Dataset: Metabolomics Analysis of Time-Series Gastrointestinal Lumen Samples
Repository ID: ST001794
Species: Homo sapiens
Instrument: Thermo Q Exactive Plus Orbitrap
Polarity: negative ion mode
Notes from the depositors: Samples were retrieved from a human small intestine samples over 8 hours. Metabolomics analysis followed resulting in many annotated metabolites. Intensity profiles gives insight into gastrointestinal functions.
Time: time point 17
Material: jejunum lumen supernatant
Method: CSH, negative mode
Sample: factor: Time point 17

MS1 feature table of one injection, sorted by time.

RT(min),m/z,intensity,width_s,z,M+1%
5.09,433.334,5.4e5,13,-,-
5.09,316.103,2.6e5,8,-,-
5.09,282.251,2.0e5,5,-,-
5.09,256.082,1.9e5,2,-,-
5.09,465.324,1.9e5,2,-,-
5.09,141.018,1.5e5,2,-,-
5.09,751.579,8.1e4,3,-,-
5.09,464.329,6.5e5,9,-,-
5.09,749.907,1.7e5,3,-,-
5.10,187.383,6.1e5,4,-,-
5.10,507.373,6.0e5,13,-,-
5.10,187.388,3.1e5,5,-,-
5.10,187.634,2.8e5,4,-,-
5.10,135.034,2.6e5,20,-,-
5.10,594.509,2.2e5,3,-,-
5.10,383.173,1.7e5,5,-,-
5.10,204.144,1.5e5,4,-,-
5.10,1507.090,1.5e5,3,1,53
5.10,157.085,1.5e5,9,-,-
5.10,187.639,1.3e5,3,-,-
5.10,619.460,7.7e4,10,-,-
5.10,274.180,7.6e4,7,-,-
5.11,143.106,3.2e5,114,-,-
5.11,799.559,2.3e5,2,1,29
5.11,434.337,1.7e5,5,-,-
5.12,212.092,4.2e5,4,-,-
5.12,126.091,1.5e5,3,-,-
5.13,141.000,8.6e5,105,-,-
5.13,899.580,2.7e5,6,1,18
5.13,156.011,8.0e5,296,-,-
5.13,761.580,5.8e5,4,1,34
5.13,449.360,2.7e5,3,-,-
5.13,413.362,2.2e5,3,-,-
5.13,577.413,2.0e5,5,-,-
5.13,701.559,1.8e5,3,-,-
5.13,394.376,1.7e5,4,-,-
5.13,114.935,1.3e5,3,-,-
5.14,393.372,3.9e5,3,-,-
5.14,227.200,1.7e5,6,-,-
5.14,173.117,1.4e5,2,-,-
5.14,302.087,1.4e5,3,-,-
5.15,423.419,4.6e5,5,1,34
5.15,857.598,2.9e5,4,1,24
5.15,212.096,2.2e5,8,-,-
5.15,884.561,1.6e5,4,-,-
5.15,403.305,1.3e5,4,-,-
5.16,463.345,7.0e5,3,1,21
5.16,449.311,6.7e5,13,-,-
5.16,166.031,4.1e5,8,-,-
5.16,552.407,2.0e5,2,-,-
5.16,287.993,1.8e5,6,-,-
5.16,699.631,1.3e5,2,-,-
5.16,445.352,3.8e5,11,1,41
5.17,331.266,7.4e5,10,1,20
5.17,262.020,2.9e5,21,-,-
5.17,137.026,2.1e5,11,-,-
5.17,269.248,1.6e5,2,-,-
5.17,165.039,1.1e5,3,-,-
5.17,215.081,1.0e5,9,-,-
5.18,828.574,3.7e5,3,1,46
5.18,924.592,3.6e5,2,1,47
5.18,232.978,2.8e5,18,-,-
5.18,213.020,1.7e5,8,-,-
5.18,409.243,1.6e5,8,-,-
5.18,373.313,1.1e5,4,-,-
5.19,174.952,8.8e5,25,-,-
5.19,297.152,1.1e5,3,-,-
5.19,265.147,1.0e5,3,-,-
5.20,212.048,2.1e5,9,-,-
5.20,778.559,1.6e5,4,-,-
5.20,175.952,1.2e5,3,-,-
5.22,176.948,3.3e5,22,-,-
5.22,212.096,2.6e5,23,-,-
5.22,156.942,2.3e5,22,-,-
5.22,866.590,2.1e5,3,-,-
5.22,396.929,1.2e5,4,-,-
5.22,446.222,1.0e5,14,-,-
5.23,325.183,2.3e5,19,-,-
5.23,509.351,8.5e4,6,-,-
5.24,310.901,1.5e5,3,-,-
5.24,370.243,2.1e5,9,-,-
5.24,546.464,1.8e5,3,1,27
5.24,447.217,1.8e5,4,-,-
5.24,788.543,1.2e5,4,-,-
5.25,368.246,5.0e5,21,-,-
5.25,215.003,4.0e5,22,-,-
5.25,469.264,3.0e5,22,-,-
5.25,173.956,3.0e5,26,1,21
5.25,393.372,1.6e5,4,-,-
5.25,146.023,1.0e5,3,-,-
5.25,143.070,1.0e5,8,-,-
5.25,186.112,9.0e4,4,-,-
5.26,139.005,6.5e5,6,-,-
5.26,142.040,1.2e5,3,-,-
5.27,311.168,2.5e5,23,-,-
5.27,155.945,2.4e5,26,-,-
5.27,910.577,1.2e5,4,-,-
5.28,369.239,8.7e5,24,-,-
5.28,828.575,4.1e5,4,1,59
5.28,220.019,2.3e5,14,-,-
